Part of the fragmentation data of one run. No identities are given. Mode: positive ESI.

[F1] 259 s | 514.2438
196.1105 3
197.1180 18
210.1278 9
211.1333 100
212.1361 12

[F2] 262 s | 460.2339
182.0956 3
183.1025 27
184.1062 2
196.1109 12
197.1177 100
198.1198 14
211.0949 2
334.1402 2
460.2332 3

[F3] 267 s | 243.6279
142.0757 2
146.0596 4
155.0865 3
163.0606 3
164.0742 3
166.0762 6
167.0785 2
169.0883 4
181.0868 9
182.0948 18
183.1024 100
184.1045 15
196.1109 6
197.1177 43
198.1215 11
200.0706 2

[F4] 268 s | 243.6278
142.0753 5
145.0502 3
147.0443 5
152.0762 4
157.0663 3
162.0545 4
163.0624 7
166.0737 8
168.0777 3
169.1014 3
170.0838 3
180.0801 8
182.0964 22
183.1012 100
184.1063 17
190.0507 3
195.1004 3
196.1073 8
197.1184 37
198.1176 5
202.0927 3
228.0579 4

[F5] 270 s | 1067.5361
169.1358 23
171.1108 36
197.1259 34
203.1375 55
252.1306 29
261.1240 24
296.1974 68
323.2111 56
351.2018 100
401.1790 24
456.7101 37
498.3348 42
499.3412 27
506.2484 69
562.7952 26
799.3337 34
837.8788 22
912.4198 58
913.4188 40
936.9373 32
937.4600 35
1011.4889 65

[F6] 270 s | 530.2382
137.0461 3
167.0248 3
183.1031 33
184.0846 5
184.1089 7
197.1179 9
198.1248 3
205.0847 3
224.1060 5
225.1119 100
226.1165 16
241.1414 9
242.1495 3
387.1576 3
401.2189 3
411.2484 7
429.2704 3
481.0246 4
527.2881 5
527.3233 4
528.2452 3
528.3005 6

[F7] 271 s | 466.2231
93.0709 3
182.0919 3
183.1016 24
184.1049 6
196.1121 6
197.1177 100
198.1198 16
211.1424 3
237.1099 3
466.2234 3

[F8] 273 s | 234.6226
99.0647 16
116.0494 25
134.0752 4
137.0937 4
144.0453 12
146.0534 5
155.0793 9
156.0771 7
158.0607 6
163.0612 12
165.1385 5
172.0383 19
172.1097 4
181.0856 12
182.0945 31
183.1021 100
196.1136 12
197.0629 4
197.1174 92
198.1222 9
198.1669 5
200.1022 13

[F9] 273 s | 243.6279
91.0482 6
92.0537 3
99.0641 12
116.0498 9
117.0572 2
144.0439 10
146.0592 3
155.0841 4
163.0628 3
166.0778 3
169.0886 3
172.0387 22
173.0415 3
180.0801 2
181.0867 11
182.0953 19
183.1022 95
184.1050 13
196.1100 10
197.1177 100
198.1214 17
200.1058 11

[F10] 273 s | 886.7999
120.0814 11
197.1160 8
201.1235 68
202.1257 12
229.1178 49
233.1647 9
261.1589 10
302.1316 10
344.1453 100
345.1489 16
348.1883 7
376.1862 12
389.1624 15
429.2380 11
457.2288 23
495.2560 11
604.2969 13
632.3123 9
717.3762 8
729.3676 49
730.3708 21
843.4633 9

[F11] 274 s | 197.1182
93.0698 2
105.0338 2
116.0615 2
124.0868 2
130.0727 3
135.1125 2
153.0694 9
153.1105 2
154.0751 18
155.0836 58
156.0878 11
165.0689 6
166.0747 13
167.0853 6
168.0921 7
169.0925 2
180.0805 11
181.0873 28
182.0938 66
183.0961 8
195.1019 2
197.1179 100

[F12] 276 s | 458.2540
107.0891 13
144.0914 8
145.0976 8
147.1159 7
159.1151 9
175.1476 11
183.1023 35
188.1512 8
195.1159 8
196.1101 22
197.0868 7
197.1171 100
198.1240 8
219.1253 9
261.1554 8
287.0291 7
339.1432 8
378.1208 11
400.6905 7
414.1151 7
455.3324 7
456.3045 11

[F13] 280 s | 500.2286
183.1021 10
184.0870 5
196.1123 4
197.1183 29
198.1194 8
210.0922 5
211.0967 100
211.1333 54
212.0990 8
212.1369 10
213.1086 4

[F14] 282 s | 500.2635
196.1118 2
197.1178 29
198.1209 4
210.1271 4
211.1333 100
212.1369 16
485.2404 2
500.2640 28

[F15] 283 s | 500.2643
196.1114 3
197.1178 39
198.1212 5
210.1272 7
211.1333 100
212.1369 15
500.2641 21

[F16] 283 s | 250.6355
98.0549 2
117.0589 3
163.0622 2
170.0955 3
182.0957 3
184.1087 3
196.1125 11
197.1178 100
198.1190 13
211.1331 10
212.1389 4

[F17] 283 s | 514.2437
182.0973 2
183.1016 31
184.0867 8
211.1335 5
224.1061 7
225.1122 100
226.1157 16

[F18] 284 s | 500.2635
183.1019 3
184.0864 3
196.1111 7
197.1178 56
198.1220 6
210.0908 4
210.1268 9
211.0970 83
211.1334 100
212.0999 12
212.1369 15
500.2638 14

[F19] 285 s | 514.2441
155.0893 3
180.0992 3
183.1010 41
184.0911 7
185.0894 3
197.1198 10
211.1317 9
212.1057 3
212.1313 3
224.1026 10
225.1124 100
226.1147 17
277.1920 3
279.0365 3
329.0782 3
378.1759 3
403.1609 3
411.2256 3
439.2982 5
511.3109 3
512.2701 3
512.3259 3

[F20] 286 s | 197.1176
111.0451 2
116.0581 1
141.0740 2
142.0770 3
152.0609 3
153.0681 6
154.0765 15
155.0841 63
156.0885 8
165.0702 5
166.0769 13
167.0815 3
168.0881 3
169.0674 2
170.1037 1
180.0796 3
181.0866 27
182.0939 47
183.0960 12
194.0952 3
195.1025 8
197.1176 100

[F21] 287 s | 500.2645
196.1111 3
197.1176 13
210.1269 5
211.0986 2
211.1333 100
212.1365 16
500.2643 6

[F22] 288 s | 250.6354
98.0556 30
99.0594 2
106.0711 13
144.0437 3
146.0595 2
162.0540 3
163.0641 4
166.0769 4
167.0827 3
172.0385 7
181.0898 2
182.0935 3
183.1015 3
195.1010 3
196.1116 12
197.1176 100
198.1222 15
210.1246 2
211.1333 27
212.1381 7
214.1198 5

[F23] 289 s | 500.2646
196.1114 4
197.1177 19
198.1210 3
210.1270 7
211.1333 100
212.1366 15
500.2643 7

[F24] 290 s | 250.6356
98.0546 16
106.0725 6
129.0745 4
134.0581 4
164.0738 7
166.0707 3
167.0850 3
168.0933 3
169.0877 4
172.0365 3
175.0595 4
177.0840 3
182.0957 3
183.0992 8
196.1102 13
197.1178 100
198.1240 7
210.1264 6
211.1336 25
212.1348 8
213.1140 3
214.1232 4

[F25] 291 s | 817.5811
110.0701 5
120.0818 7
129.1019 12
130.0646 4
136.0769 6
141.1083 4
149.1331 5
159.0901 4
161.1325 6
175.1469 4
185.1289 4
215.1415 5
240.1305 4
260.1090 4
319.2414 5
337.2519 22
355.2630 100
356.2661 26
357.2700 5
373.2709 58
374.2761 15
375.2756 4

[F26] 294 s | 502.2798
179.0928 2
196.1114 11
197.1178 96
198.1208 15
210.1283 5
211.1333 100
212.1364 19
487.2579 4
502.2791 72

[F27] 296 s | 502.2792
114.0556 3
183.1047 8
184.0885 3
196.1115 10
197.1178 100
198.1219 12
210.0916 3
210.1262 6
211.0969 47
211.1329 91
212.1018 10
212.1371 13
213.1417 2
487.2531 4
502.2781 44

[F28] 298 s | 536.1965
126.0249 4
127.0488 3
135.0795 5
150.0574 7
181.0846 8
182.0964 3
183.1025 5
191.1474 3
196.1062 6
197.1186 24
198.1251 5
262.0507 9
263.0583 100
264.0567 4
265.0592 5
363.1960 4
429.2332 8
445.2251 4
447.2365 9
465.2477 7
481.2422 3
489.2643 3

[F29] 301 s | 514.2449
183.1026 28
184.0871 9
224.1062 5
225.1126 100
226.1162 16
227.1217 2
511.3003 3

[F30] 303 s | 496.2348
196.1123 5
197.1178 26
210.1263 13
211.1334 100
212.1368 8

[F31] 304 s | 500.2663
159.1161 2
173.1285 4
183.1015 3
189.1626 3
196.1126 5
197.1186 22
198.1198 5
210.1275 10
211.1336 100
212.1368 13
219.1385 3
500.2719 5

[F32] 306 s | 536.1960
182.0958 9
183.1023 100
184.1053 16
262.0524 3
263.0589 33
264.0638 6

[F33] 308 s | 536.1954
102.0550 5
102.0694 5
103.0517 4
166.0479 5
182.1283 4
183.1034 100
184.1055 19
185.1073 5
188.0702 5
195.1076 10
197.1073 8
223.1528 5
245.1716 6
260.0844 5
260.2204 6
263.0604 33
339.2160 5
353.2009 6
421.2001 5
464.7397 5
495.3006 8
534.3301 11

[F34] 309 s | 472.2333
146.0608 9
164.0713 7
171.1037 6
183.1015 4
195.1031 3
196.1044 3
198.0900 6
199.0969 100
200.1013 13
256.1309 2
274.1430 22
275.1466 4

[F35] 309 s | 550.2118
159.0643 3
194.0999 5
195.1026 33
196.1102 59
197.1112 5
211.1307 2
213.1122 4
276.0673 5
277.0748 100
278.0779 14
279.0691 3
357.1771 3

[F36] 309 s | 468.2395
164.0697 6
171.1153 8
183.0675 6
183.1033 21
194.0923 5
195.1028 100
196.1091 10
197.1148 14
198.0957 16
199.0992 58
201.1647 8
203.1807 7
272.1274 5
274.1440 13
281.1972 5
301.2540 5
317.1841 6
335.2014 6
353.1973 12
371.2482 6
463.2263 5
468.2465 8

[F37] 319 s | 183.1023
115.0557 3
128.0614 3
130.0691 3
139.0523 4
140.0623 6
141.0661 3
142.9687 3
144.0757 4
152.0628 4
153.0679 3
154.0792 9
155.0672 4
155.0860 4
164.0653 3
165.0679 11
166.0763 90
167.0764 24
168.0800 9
169.0634 5
180.0784 20
181.0870 66
183.1020 100

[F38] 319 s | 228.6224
117.0589 3
128.0467 3
129.0326 6
146.0605 5
147.0448 4
155.0854 4
156.0430 6
162.0526 4
163.0621 3
165.0699 5
166.0747 32
167.0786 9
174.0543 14
175.0566 3
176.0667 3
180.0784 3
181.0871 13
182.0950 13
183.1018 100
184.1053 23
199.0730 15
200.0773 6

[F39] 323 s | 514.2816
173.1336 3
183.1012 30
184.0871 11
187.1476 4
189.1638 3
193.1543 4
195.1059 3
196.0990 3
211.1320 18
212.1413 4
213.1107 6
214.1186 4
224.1055 4
225.1127 100
226.1165 16
227.1282 8
257.1378 5
497.2765 5
497.3326 5
498.2849 4
511.3009 8
514.2809 8

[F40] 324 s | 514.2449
182.0960 4
183.1014 24
184.0887 8
197.1221 2
210.1306 2
211.1330 20
212.1391 2
224.1056 10
225.1133 100
226.1165 20
227.1184 2
257.1407 4
285.1358 3
497.2745 3
498.2846 3

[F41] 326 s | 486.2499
146.0603 10
164.0695 4
197.1188 3
198.0886 12
199.0947 3
212.1061 6
213.1127 100
214.1161 16
256.1338 2
274.1433 8
275.1442 3

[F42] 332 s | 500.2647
173.1329 5
177.0771 5
187.1504 6
189.1616 5
196.1124 6
197.1174 70
198.1216 14
199.1454 11
210.1261 9
211.1333 100
212.1391 32
213.1677 5
219.1413 7
233.1528 7
273.1808 5
374.1960 20
375.2009 10
402.1909 9
447.2911 5
465.3007 6
498.3243 7
500.2624 55

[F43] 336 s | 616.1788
197.1174 1
498.1535 2
499.1612 1
528.1218 1
543.1459 2
555.1720 3
556.1743 2
557.1614 44
558.1664 16
559.1705 4
614.1841 4
616.1764 100

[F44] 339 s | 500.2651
173.1326 2
175.1489 3
185.1317 2
212.1056 35
213.1070 5
226.1224 6
227.1282 100
228.1315 14
274.1416 5
500.2636 15

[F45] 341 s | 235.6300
146.0574 2
147.0434 2
159.0638 2
164.0714 2
166.0764 3
169.0870 2
171.1051 2
174.0544 2
181.0861 5
182.0953 10
183.1019 100
184.1058 15
196.1138 4
197.1179 30
198.1240 9

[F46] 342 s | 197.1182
121.0304 3
129.0680 2
140.0589 2
152.0640 2
153.0677 4
154.0767 16
155.0844 51
156.0878 14
157.0891 2
165.0664 3
166.0747 13
167.0825 4
168.0903 6
169.0650 2
169.0867 2
180.0816 10
181.0884 24
181.1489 2
182.0945 48
183.0958 12
195.1039 6
197.1176 100

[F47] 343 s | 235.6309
131.0730 2
147.0453 3
163.0633 4
166.0790 3
169.0889 3
181.0860 5
182.0952 13
183.1022 100
184.1061 12
196.1104 6
197.1171 31
198.1241 8

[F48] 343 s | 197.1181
107.0496 4
116.0602 11
121.0294 5
129.0669 5
131.0710 7
138.9628 6
154.0763 16
155.0828 64
156.0850 7
165.0642 5
166.0741 28
167.0845 10
168.0887 11
171.1045 5
181.0868 32
182.0949 100
183.0925 12
193.0435 7
195.1029 14
197.1168 86

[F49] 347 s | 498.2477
183.1020 35
184.0870 9
224.1067 4
225.1127 100
226.1171 15
227.1182 2

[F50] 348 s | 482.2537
196.1104 12
197.1182 87
198.1221 16
210.1268 4
211.0981 3
211.1330 100
212.1369 19
213.1377 2
277.1792 4
358.1666 2
467.2270 5
482.2522 54

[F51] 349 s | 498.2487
183.1030 44
184.0855 11
184.1028 8
224.1056 6
225.0823 2
225.1123 100
226.1149 14
227.1185 2

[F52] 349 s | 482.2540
149.0678 2
149.0964 4
167.0797 3
184.1049 2
195.1030 2
196.1106 4
197.1173 89
198.1203 13
209.1204 2
210.1254 10
211.0923 3
211.1334 100
212.1365 23
213.1450 2
248.1442 2
276.1798 3
277.1788 3
363.1829 2
466.2214 3
467.2420 2
482.2554 41

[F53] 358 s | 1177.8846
339.2687 5
357.2780 100
358.2807 26
359.2849 3
375.2883 14
376.2914 4
785.5925 9
786.5948 5

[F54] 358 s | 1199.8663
413.2654 32
414.2683 11
415.2804 100
416.2843 25
417.2881 4
433.2916 25
434.2947 6
807.5737 16
808.5766 9
809.5790 2

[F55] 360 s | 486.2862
196.1096 8
197.1175 100
198.1222 19
199.1249 3
210.1262 4
211.1335 72
212.1387 26
213.1409 2
429.2329 2
445.2066 2
469.2440 5
484.2699 41
486.2831 13

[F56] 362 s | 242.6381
147.0434 2
163.0626 3
182.0944 4
183.1037 2
196.1116 12
197.1178 100
198.1205 14
211.1326 9
212.1399 4

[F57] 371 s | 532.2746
162.0209 2
183.1055 2
196.1112 5
197.1180 24
198.1223 3
199.1225 2
210.1263 7
211.1324 100
211.1750 3
212.1401 13
213.1463 2
439.2753 3
440.2801 12
441.2745 4
484.2614 4
517.2609 2
529.3653 2
530.3922 3

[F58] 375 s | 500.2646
146.0596 8
178.0869 6
185.1202 3
197.1174 3
198.0889 13
212.1079 12
213.1128 100
214.1149 14
238.1174 3
256.1313 3
288.1600 15
289.1658 2

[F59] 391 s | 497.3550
83.0872 3
104.1073 10
125.0011 5
125.0951 3
173.1152 2
184.0722 100
185.0775 5
201.1635 3
239.1810 3
265.1756 2
313.2783 4
314.2742 2
407.0255 2
431.2273 2
478.3249 4
495.3366 3
497.3589 35

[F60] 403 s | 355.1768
96.9414 9
131.0007 8
133.0159 8
149.0072 15
167.0409 11
169.0332 8
174.9879 17
178.9991 10
185.0082 11
189.0038 14
201.0136 10
205.0600 9
215.0291 9
261.0996 57
310.3078 9
319.1920 33
320.1944 12
331.1311 12
335.1673 17
337.2042 100
338.2069 17
353.1747 8

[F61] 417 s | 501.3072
82.0648 2
196.1113 6
197.1179 95
198.1229 18
210.1274 13
211.1331 100
212.1390 17
486.2807 2
501.3073 25

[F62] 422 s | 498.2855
196.1108 3
197.1179 47
198.1218 7
210.1269 4
211.1337 100
212.1370 16
483.2642 2
498.2851 30

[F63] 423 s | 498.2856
196.1113 5
197.1181 59
198.1211 11
210.1273 6
211.1337 100
212.1371 24
213.1405 2
483.2620 4
498.2853 40

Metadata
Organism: Mus musculus
Mass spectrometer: impact
This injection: extract: methanol-water (1:1); health: healthy; method: C18 RP-UHPLC, Bruker Maxis Impact, positive ESI; material: caecum tissue
Project: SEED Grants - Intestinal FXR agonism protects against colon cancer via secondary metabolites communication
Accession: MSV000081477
